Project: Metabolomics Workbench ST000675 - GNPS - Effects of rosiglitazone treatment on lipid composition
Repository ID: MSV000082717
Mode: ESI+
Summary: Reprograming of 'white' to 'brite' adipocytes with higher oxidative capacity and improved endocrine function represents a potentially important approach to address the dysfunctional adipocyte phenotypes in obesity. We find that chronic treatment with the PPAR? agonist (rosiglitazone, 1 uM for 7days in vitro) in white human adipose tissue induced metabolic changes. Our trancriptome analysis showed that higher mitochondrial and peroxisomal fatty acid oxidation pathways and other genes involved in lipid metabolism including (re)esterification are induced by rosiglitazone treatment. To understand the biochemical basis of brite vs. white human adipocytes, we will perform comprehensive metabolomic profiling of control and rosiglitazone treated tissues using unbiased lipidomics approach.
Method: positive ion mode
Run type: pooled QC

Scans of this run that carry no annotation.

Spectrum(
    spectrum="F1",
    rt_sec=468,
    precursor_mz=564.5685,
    mz=[564.573,546.560,266.282,298.314,284.299,252.271,547.380,280.298,547.339,193.006,312.340,210.153,361.192,547.529],
    rel=[100,29,20,10,3,3,3,2,1,1,1,1,1,1]
)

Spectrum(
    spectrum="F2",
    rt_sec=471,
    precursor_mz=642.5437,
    mz=[385.275,642.537,625.519,293.227,240.270,607.519,313.274,311.249,213.166,199.146,185.129],
    rel=[100,92,30,9,7,4,4,4,3,3,3]
)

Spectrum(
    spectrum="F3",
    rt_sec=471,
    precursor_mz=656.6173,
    mz=[591.376,309.048,88.114,337.080,639.433,281.010,621.412,579.326,621.438,620.590,549.297,297.011,639.312,638.591,383.305,549.274,361.273,579.524],
    rel=[100,62,39,32,21,21,19,18,15,12,11,11,10,10,9,8,8,7]
)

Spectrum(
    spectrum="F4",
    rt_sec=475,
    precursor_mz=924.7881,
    mz=[924.781,855.739,575.500,871.736,505.388,761.627,491.374,615.501,467.375,633.509,853.729,747.616,599.507,889.738,481.391,477.358,453.358,591.499],
    rel=[100,39,21,17,14,13,12,9,9,8,8,7,6,6,6,5,5,4]
)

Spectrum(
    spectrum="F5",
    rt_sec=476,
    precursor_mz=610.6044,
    mz=[575.504,313.272,337.273,339.291,311.248,263.235,311.266,239.242,593.500,281.039],
    rel=[100,60,56,19,10,8,5,5,4,3]
)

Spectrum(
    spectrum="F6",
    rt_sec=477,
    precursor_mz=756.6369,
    mz=[577.520,483.370,721.620,549.477,551.500,457.348,313.270,612.550,739.603,466.394,739.639,465.369,467.409,579.528,365.296,551.509,339.293,439.336],
    rel=[100,60,44,40,31,27,26,26,24,24,22,20,20,16,16,15,14,14]
)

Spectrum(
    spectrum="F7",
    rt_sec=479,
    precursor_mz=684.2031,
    mz=[684.204,429.089,341.017,355.070,221.084,281.051,207.033,266.998,400.987,147.065,295.103,489.057,324.986],
    rel=[100,31,22,13,6,4,3,3,3,2,1,1,1]
)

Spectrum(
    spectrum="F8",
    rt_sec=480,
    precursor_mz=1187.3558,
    mz=[1187.354,566.594,578.592,592.578,566.556,566.528,309.277,531.529,566.578,59.082,549.508],
    rel=[100,4,4,4,4,3,3,3,1,1,1]
)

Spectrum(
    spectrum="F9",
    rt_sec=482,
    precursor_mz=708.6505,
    mz=[88.113,708.653,626.522,607.403,603.581,663.453,593.496,88.078,691.576,643.534,603.604],
    rel=[100,73,11,10,6,4,4,4,3,3,3]
)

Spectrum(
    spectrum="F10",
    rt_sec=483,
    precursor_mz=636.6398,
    mz=[636.640,601.520,339.292,59.064,337.276,619.536,618.632,619.558,600.601,618.579,548.545,618.522,149.134,263.228,578.578,363.295,545.501],
    rel=[100,30,16,15,12,9,3,2,1,1,1,1,1,1,1,1,1]
)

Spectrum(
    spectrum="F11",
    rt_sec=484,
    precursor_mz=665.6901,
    mz=[630.554,648.564,366.309,339.290,340.294,368.325,365.305,337.273,367.321,338.278,602.588,88.114],
    rel=[100,31,22,21,20,18,16,13,12,11,4,3]
)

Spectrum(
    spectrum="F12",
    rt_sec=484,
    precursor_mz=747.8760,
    mz=[491.371,747.883,309.280,575.509,630.607,102.129,628.594,729.604,493.390,467.372,465.349,465.375,262.248,518.446,646.610,648.614,100.114,101.112],
    rel=[100,86,77,46,44,44,36,29,28,22,19,19,17,16,16,14,12,11]
)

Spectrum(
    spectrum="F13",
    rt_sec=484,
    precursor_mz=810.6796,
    mz=[810.671,509.384,775.639,511.403,605.546,537.397,491.373,227.128,537.429,577.518,793.670,579.529,493.386,536.408,550.495,553.504,549.486,552.502],
    rel=[100,28,20,18,17,10,9,7,5,4,4,4,4,3,3,2,2,2]
)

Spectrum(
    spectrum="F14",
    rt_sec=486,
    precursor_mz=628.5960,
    mz=[628.596,593.538,411.347,262.253,439.375,264.271,340.294,328.294,341.293,329.297,610.595,327.283,280.264,339.291,611.550,250.254,383.314,314.273],
    rel=[100,37,20,15,12,7,6,6,4,4,3,3,3,3,2,2,1,1]
)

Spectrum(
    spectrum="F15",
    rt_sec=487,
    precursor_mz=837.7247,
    mz=[778.609,654.615],
    rel=[100,52]
)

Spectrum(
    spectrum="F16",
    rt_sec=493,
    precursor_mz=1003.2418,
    mz=[1003.232,309.279,310.283,994.732,577.509,177.106,503.387,353.305],
    rel=[100,25,4,3,2,1,1,1]
)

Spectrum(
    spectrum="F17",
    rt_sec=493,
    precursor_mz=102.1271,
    mz=[102.130,60.048,60.084,58.069,74.099,72.083],
    rel=[100,47,18,10,8,3]
)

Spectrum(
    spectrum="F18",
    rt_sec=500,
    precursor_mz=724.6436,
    mz=[724.642,88.114,577.521,521.457,451.345,425.325],
    rel=[100,54,11,4,3,2]
)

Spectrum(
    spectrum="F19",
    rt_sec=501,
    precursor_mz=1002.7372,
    mz=[1002.740,309.280,994.226,577.528,639.449,463.256,353.315,577.502,575.500,967.807,335.293,999.505],
    rel=[100,14,5,2,1,1,1,1,1,1,1,1]
)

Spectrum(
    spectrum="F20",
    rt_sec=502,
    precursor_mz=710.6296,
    mz=[710.627,74.098,88.113,622.487,692.546,623.615,693.589,264.269,692.647,453.302,628.528,427.283,692.619,665.452,89.121,88.079,523.478,384.322],
    rel=[100,16,14,4,2,2,2,2,2,1,1,1,1,1,1,1,1,1]
)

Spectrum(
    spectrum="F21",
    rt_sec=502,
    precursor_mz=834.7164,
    mz=[834.707,799.681,545.458,519.441,599.507,573.483,817.690,547.469,517.429,781.668,601.524,575.506,535.403,493.390,571.476],
    rel=[100,98,25,25,16,14,9,7,6,5,4,3,3,3,3]
)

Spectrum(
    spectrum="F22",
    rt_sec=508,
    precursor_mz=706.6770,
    mz=[409.332,601.519,407.316,573.488,435.348,489.394,519.441,689.571,517.427,491.410,263.237,463.378,411.348,545.457],
    rel=[100,60,57,50,45,35,30,17,13,10,7,5,5,4]
)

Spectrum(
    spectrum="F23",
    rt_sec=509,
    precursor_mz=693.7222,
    mz=[693.724,88.114,606.621,630.621,658.589,262.254,648.630,676.583,588.602,339.291,394.344,266.284,612.607,340.294],
    rel=[100,45,16,16,7,5,5,3,3,2,2,2,1,1]
)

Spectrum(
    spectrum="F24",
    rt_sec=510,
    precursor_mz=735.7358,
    mz=[735.731,88.113,630.614,648.630,262.255,612.609,549.496],
    rel=[100,35,27,11,5,2,1]
)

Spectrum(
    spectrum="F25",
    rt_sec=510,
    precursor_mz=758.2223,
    mz=[758.221,281.051,503.106,341.016,429.089,355.070,415.036,221.083,326.970,739.653,147.066,207.034,267.001,524.480,295.102,324.990,741.171],
    rel=[100,18,11,9,9,5,5,3,2,2,2,2,1,1,1,1,1]
)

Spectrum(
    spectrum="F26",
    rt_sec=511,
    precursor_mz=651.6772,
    mz=[633.631,606.619,263.256,588.609,266.282,262.253,264.260,616.575,615.620,634.591,631.617,265.265,340.358],
    rel=[100,61,16,13,10,10,9,9,8,6,6,4,4]
)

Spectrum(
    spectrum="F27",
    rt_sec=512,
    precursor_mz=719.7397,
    mz=[719.739,88.114,632.633,604.532,266.286,614.624],
    rel=[100,34,13,2,2,2]
)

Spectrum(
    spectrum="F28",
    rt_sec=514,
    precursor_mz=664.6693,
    mz=[646.643,664.674,279.289,59.065,629.542,629.531,647.543,549.490,608.389,280.285,495.260,552.326,629.560,616.611,496.268,265.276,647.687,278.289],
    rel=[100,92,23,21,13,13,13,11,11,9,7,7,7,7,7,7,6,5]
)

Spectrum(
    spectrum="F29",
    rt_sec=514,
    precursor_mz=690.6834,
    mz=[690.692,575.514,59.063,673.575,602.533,495.444,673.635,672.636,417.281],
    rel=[100,37,13,12,9,3,2,2,1]
)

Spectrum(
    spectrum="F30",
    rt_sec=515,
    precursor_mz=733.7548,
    mz=[600.508,436.351,435.348,716.590,438.368,599.507,437.363,518.430,434.334,546.460,433.334,516.417,628.537,698.582,572.476,462.368,490.401,520.445],
    rel=[100,93,63,53,21,18,17,10,10,9,8,7,6,6,6,6,5,4]
)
